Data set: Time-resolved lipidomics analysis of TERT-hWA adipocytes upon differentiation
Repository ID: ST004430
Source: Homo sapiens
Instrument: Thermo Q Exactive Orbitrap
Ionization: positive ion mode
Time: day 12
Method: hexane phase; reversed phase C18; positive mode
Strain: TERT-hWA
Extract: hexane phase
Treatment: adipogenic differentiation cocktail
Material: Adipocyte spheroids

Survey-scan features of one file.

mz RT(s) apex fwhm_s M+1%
449.295 95 1.5e4 24 -
351.100 98 2.7e5 8 -
330.170 98 2.1e5 16 -
344.186 98 1.8e5 8 -
251.201 98 9.3e4 14 -
372.275 98 4.5e4 38 -
368.316 98 3.2e4 19 -
328.820 98 2.6e4 62 -
270.862 98 2.1e4 62 -
462.147 98 2.1e4 48 -
275.858 98 2.0e4 46 -
352.784 98 1.9e4 35 -
344.793 98 1.8e4 62 -
654.333 98 1.7e4 16 -
282.835 100 6.4e4 271 -
358.220 100 5.4e4 16 -
551.396 100 5.3e4 11 -
286.274 100 4.2e4 27 -
285.206 100 2.2e4 41 -
283.227 100 1.9e4 41 -
285.964 100 1.8e4 81 -
507.370 103 1.3e5 16 60
529.383 103 9.3e4 14 51
485.357 106 2.1e5 13 51
269.211 106 9.3e4 13 -
441.287 106 9.2e4 11 -
491.310 106 2.1e4 51 -
790.553 106 1.9e4 11 -
400.912 106 1.6e4 30 -
410.783 106 1.5e4 19 -
463.343 108 3.1e5 13 41
492.317 108 1.2e5 11 -
368.293 108 1.1e5 11 -
330.219 108 9.1e4 16 -
464.286 108 7.6e4 11 -
340.261 108 7.2e4 11 -
908.653 108 6.9e4 13 42
289.216 108 4.1e4 21 -
257.211 108 3.5e4 11 -
354.264 108 3.2e4 62 -
354.276 108 3.2e4 11 -
316.939 108 3.0e4 166 -
430.317 108 2.6e4 27 -
315.273 108 2.4e4 27 -
271.170 108 2.1e4 75 -
565.354 108 1.9e4 75 -
537.167 108 1.8e4 43 -
256.093 108 1.8e4 75 -
436.400 108 1.6e4 35 -
304.249 111 4.1e5 13 17
304.264 111 3.6e5 11 -
441.330 111 3.0e5 13 44
419.317 111 2.7e5 16 43
820.600 111 2.1e5 16 44
317.115 111 1.8e5 11 -
361.222 111 1.5e5 13 -
864.626 111 1.2e5 13 47
265.144 111 1.0e5 11 -
352.249 111 8.5e4 13 -
310.202 111 8.2e4 11 -
342.168 111 8.0e4 11 -
366.264 111 5.6e4 16 -
276.217 111 5.5e4 13 -
702.500 111 5.1e4 19 -
746.527 111 3.0e4 11 -
302.269 111 2.9e4 129 -
326.823 111 2.4e4 73 -
532.385 111 2.3e4 13 -
434.853 111 2.0e4 100 -
358.781 111 1.9e4 81 -
371.316 111 1.9e4 54 -
408.333 111 1.8e4 35 -
365.346 111 1.4e4 24 -
256.155 111 1.4e4 16 -
444.309 114 2.2e5 11 -
273.185 114 1.5e5 13 -
658.475 114 7.3e4 19 43
318.243 114 7.2e4 13 -
281.173 114 6.9e4 13 -
336.196 114 5.5e4 13 -
397.304 114 5.1e4 16 -
488.359 114 4.0e4 21 -
268.865 114 3.3e4 110 -
321.243 114 3.2e4 24 -
339.253 114 2.9e4 24 -
356.948 114 2.1e4 121 -
364.306 114 2.1e4 78 -
348.878 114 1.8e4 35 -
776.574 116 3.8e5 16 46
386.291 116 1.4e5 16 23
614.448 116 1.1e5 19 38
421.318 116 1.6e4 24 -
322.812 116 1.6e4 32 -
570.422 119 1.5e5 19 32
275.237 119 4.3e4 19 -
277.216 119 4.2e4 24 -
372.311 119 2.7e4 41 -
396.333 119 2.5e4 16 -
526.396 122 2.1e5 16 28
766.532 122 4.8e4 14 -
444.332 122 4.5e4 22 -
338.305 122 3.9e4 22 -
340.212 122 1.8e4 43 -
322.295 124 1.1e5 22 -
722.505 124 8.2e4 16 42
400.307 124 4.2e4 24 -
280.890 124 3.3e4 188 -
338.269 124 1.9e4 19 -
521.327 124 1.8e4 51 -
323.056 124 1.6e4 11 -
482.369 127 2.5e5 16 29
678.479 127 1.4e5 16 43
318.166 127 3.5e4 156 -
309.283 127 2.3e4 56 -
510.401 127 2.3e4 19 -
374.327 127 1.9e4 22 -
402.358 127 1.9e4 49 -
352.784 127 1.5e4 24 -
438.343 130 2.9e5 19 22
344.235 130 2.5e5 11 -
299.177 130 1.3e5 11 -
390.285 130 1.0e5 11 -
316.204 130 9.9e4 11 -
389.112 130 7.2e4 24 -
374.290 130 7.1e4 19 -
466.374 130 5.4e4 16 -
362.254 130 5.3e4 11 -
293.175 130 3.7e4 19 -
411.094 130 2.6e4 22 -
298.274 130 2.5e4 54 -
585.477 130 2.2e4 13 -
586.453 130 1.9e4 13 -
432.281 130 1.8e4 51 -
472.827 130 1.8e4 11 -
634.453 133 2.6e5 16 38
394.317 133 2.4e5 19 19
368.280 133 1.8e5 11 26
374.269 133 1.4e5 11 -
340.248 133 1.3e5 11 -
422.348 133 1.2e5 19 26
434.170 133 1.2e5 32 35
329.211 133 1.2e5 11 -
261.243 133 1.0e5 21 -
432.196 133 7.3e4 8 -
278.269 133 6.6e4 19 -
267.160 133 4.6e4 27 -
253.216 133 4.1e4 37 -
376.285 133 4.0e4 22 -
516.354 133 2.9e4 11 -
338.849 133 2.4e4 113 -
286.834 133 2.3e4 126 -
378.930 133 2.1e4 132 -
542.427 133 2.0e4 16 -
325.237 135 5.3e4 11 -
279.196 135 4.5e4 24 -
314.305 135 4.0e4 97 -
406.836 135 2.5e4 123 -
283.226 135 2.4e4 56 -
256.191 135 1.9e4 24 -
457.278 135 1.8e4 24 -
513.388 135 1.6e4 16 -
425.215 138 2.2e5 13 -
378.322 138 1.5e5 19 24
480.354 138 7.6e4 387 34
350.290 138 7.2e4 19 -
473.345 138 2.5e4 11 -
498.401 138 2.5e4 27 -
543.341 138 1.9e4 81 -
356.316 138 1.8e4 11 -
306.191 138 1.5e4 27 -
530.406 141 1.1e5 16 33
628.464 141 7.1e4 11 -
258.980 141 5.1e4 331 -
336.852 141 3.2e4 150 -
284.838 141 3.1e4 148 -
507.331 141 3.0e4 11 -
352.824 141 3.0e4 137 -
587.367 141 2.4e4 32 -
343.332 141 2.0e4 13 -
324.275 141 1.9e4 78 -
350.254 141 1.9e4 86 -
268.139 141 1.4e4 32 -
278.894 143 8.9e4 196 -
429.319 143 8.0e4 13 -
323.222 143 7.9e4 27 -
378.285 143 4.9e4 19 -
407.337 143 4.8e4 13 -
369.264 143 4.2e4 11 -
318.264 143 4.2e4 11 -
454.374 143 2.3e4 13 -
422.809 143 2.1e4 94 -
324.808 143 2.1e4 70 -
294.170 143 2.0e4 158 -
363.311 146 2.9e5 16 18
584.438 146 1.0e5 13 -
307.191 146 4.9e4 24 -
463.303 146 3.6e4 16 -
385.293 146 3.2e4 13 -
271.227 146 2.8e4 169 -
441.321 146 2.8e4 11 -
368.810 146 2.0e4 73 -
410.348 146 2.0e4 21 -
332.280 149 1.6e5 30 18
287.222 149 1.1e5 30 -
305.269 149 8.7e4 19 -
294.866 149 8.1e4 231 -
273.223 149 2.7e4 27 -
326.305 149 1.9e4 27 -
350.306 149 1.6e4 21 -
283.890 149 1.6e4 48 -
362.217 149 1.5e4 32 -
319.284 151 2.8e5 16 17
368.280 151 2.7e5 13 23
340.249 151 2.3e5 13 19
540.412 151 1.5e5 13 32
397.295 151 1.5e5 19 24
419.277 151 6.9e4 16 -
305.211 151 6.7e4 11 -
309.204 151 6.4e4 22 -
291.232 151 4.8e4 24 -
776.573 151 4.8e4 16 -
368.316 151 3.8e4 27 -
293.248 151 3.5e4 30 -
305.252 151 3.1e4 13 -
404.839 151 2.7e4 137 -
472.827 151 2.3e4 48 -
366.322 151 2.2e4 21 -
271.154 151 2.1e4 11 -
280.248 151 2.1e4 107 -
308.222 154 1.3e5 11 -
289.238 154 7.2e4 8 -
732.548 154 6.6e4 16 47
306.264 154 6.5e4 14 -
265.180 154 6.0e4 14 -
334.295 154 5.7e4 30 -
341.267 154 5.2e4 16 -
311.221 154 5.2e4 14 -
353.268 154 4.9e4 19 -
294.878 154 2.6e4 161 -
442.337 154 2.1e4 11 -
422.770 154 2.1e4 102 -
496.385 157 1.9e5 14 26
375.251 157 6.5e4 16 -
276.262 157 3.2e4 22 -
560.416 157 3.2e4 14 -
420.812 157 2.7e4 140 -
354.822 157 2.1e4 142 -
432.838 157 1.9e4 46 -
332.243 157 1.7e4 115 -
354.300 159 2.5e5 19 26
326.269 159 2.0e5 16 21
360.230 159 2.0e5 11 -
331.224 159 1.4e5 19 -
688.521 159 1.0e5 19 41
444.323 159 8.5e4 11 -
362.866 159 4.7e4 134 -
352.248 159 4.4e4 19 -
570.422 159 2.6e4 14 -
275.124 159 1.6e4 24 -
452.358 162 2.4e5 14 26
644.495 162 1.6e5 16 -
486.343 162 6.5e4 11 -
342.301 162 5.3e4 443 -
516.390 162 4.5e4 19 -
300.822 162 2.6e4 145 -
375.321 162 2.6e4 30 -
526.397 162 2.5e4 14 -
472.364 165 6.2e4 19 -
305.246 165 3.6e4 16 -
285.243 165 3.2e4 88 -
287.201 165 2.0e4 40 -
360.209 165 1.5e4 19 -
600.469 168 2.2e5 16 32
442.317 168 6.8e4 13 -
658.511 168 6.2e4 199 42
482.370 168 3.9e4 14 -
283.191 168 3.4e4 24 -
309.242 168 2.4e4 19 -
332.207 168 2.0e4 59 -
364.850 168 1.8e4 48 -
556.443 170 3.2e5 16 30
408.332 170 2.6e5 14 20
438.344 170 3.8e4 16 -
470.350 170 2.1e4 19 -
365.816 170 2.1e4 59 -
513.389 170 1.7e4 24 -
408.230 173 3.0e5 78 -
321.242 173 6.8e4 8 -
412.342 173 6.0e4 13 -
428.338 173 5.4e4 22 -
436.364 173 5.1e4 14 -
615.488 173 4.6e4 142 -
378.301 173 3.5e4 16 -
315.232 173 2.7e4 19 -
380.199 173 2.4e4 21 -
372.311 173 1.6e4 24 -
388.270 175 1.8e5 11 -
343.212 175 1.0e5 11 -
648.469 175 7.4e4 11 -
398.290 175 6.2e4 13 -
384.311 175 5.5e4 16 -
426.323 175 3.6e4 24 -
298.238 175 2.3e4 32 -
378.839 175 2.1e4 94 -
510.401 178 5.2e4 11 -
406.785 178 3.0e4 166 -
394.296 178 2.2e4 56 -
350.291 178 2.0e4 16 -
348.878 178 1.7e4 40 -
364.306 181 3.0e5 11 17
570.458 181 2.0e5 123 -
430.317 181 1.9e5 8 -
604.443 181 1.7e5 13 -
392.337 181 8.2e4 13 -
386.291 181 8.2e4 13 -
544.385 181 5.9e4 16 -
488.799 181 2.1e4 104 -
290.233 181 1.6e4 32 -
290.793 181 1.5e4 32 -
414.322 184 3.4e5 13 25
323.222 184 9.5e4 13 -
306.243 184 9.4e4 16 -
366.264 184 3.5e4 29 -
321.206 184 2.9e4 40 -
299.351 184 2.3e4 70 -
330.228 184 1.8e4 21 -
466.375 186 8.1e4 11 -
500.359 186 7.3e4 13 -
290.277 186 4.6e4 70 -
348.290 186 2.8e4 13 -
285.335 186 2.7e4 142 -
746.563 186 2.5e4 78 -
371.102 186 1.6e4 16 -
560.416 189 2.9e5 11 33
508.189 189 2.2e5 24 43
480.158 189 1.5e5 24 44
363.311 189 1.1e5 13 -
463.131 189 1.0e5 24 39
415.187 189 4.8e4 433 -
393.286 189 3.1e4 172 -
629.370 189 2.1e4 110 -
283.226 189 2.1e4 19 -
285.221 189 1.8e4 13 -
329.245 192 1.6e5 11 20
320.280 192 1.1e5 11 -
348.311 192 9.5e4 16 -
336.290 192 8.9e4 19 -
289.253 192 8.2e4 11 -
530.369 192 7.5e4 11 -
313.214 192 6.2e4 16 -
307.304 192 6.2e4 61 -
273.221 192 4.6e4 35 -
255.211 192 2.3e4 13 -
346.295 192 2.0e4 48 -
432.838 192 1.8e4 29 -
390.799 192 1.7e4 35 -
334.332 194 4.1e5 56 21
289.274 194 2.7e5 45 -
422.348 194 8.0e4 13 -
358.295 194 7.6e4 13 -
356.389 194 5.4e4 490 -
259.206 194 4.7e4 284 -
702.537 194 4.0e4 147 -
540.413 194 2.9e4 24 -
432.279 194 2.4e4 24 -
396.311 194 2.0e4 16 -
386.327 194 1.7e4 24 -
537.167 194 1.7e4 40 -
371.316 194 1.6e4 27 -
516.390 197 3.6e5 11 29
319.285 197 2.6e5 16 17
456.333 197 8.9e4 13 -
365.346 197 8.1e4 21 -
452.337 197 7.5e4 182 -
313.238 197 4.7e4 11 -
342.337 197 3.4e4 131 -
310.851 197 2.4e4 118 -
311.256 200 1.0e5 64 -
404.301 200 5.2e4 11 -
432.369 200 4.9e4 16 -
352.321 200 4.1e4 19 -
295.263 200 2.1e4 35 -
300.181 200 1.9e4 27 -
292.285 202 4.0e5 16 15
306.301 202 3.2e5 51 -
356.316 202 5.4e4 29 -
307.263 202 2.2e4 11 -
566.815 202 2.0e4 40 -
378.337 202 1.6e4 19 -
418.317 205 1.1e5 13 33
412.306 205 1.0e5 13 -
390.285 205 8.2e4 11 -
450.322 205 6.5e4 182 35
350.306 205 2.9e4 11 -
401.411 205 2.7e4 56 -
298.245 205 2.3e4 13 -
335.256 205 2.1e4 51 -
359.859 205 2.1e4 40 -
380.317 205 1.8e4 13 -
472.364 208 3.9e5 13 28
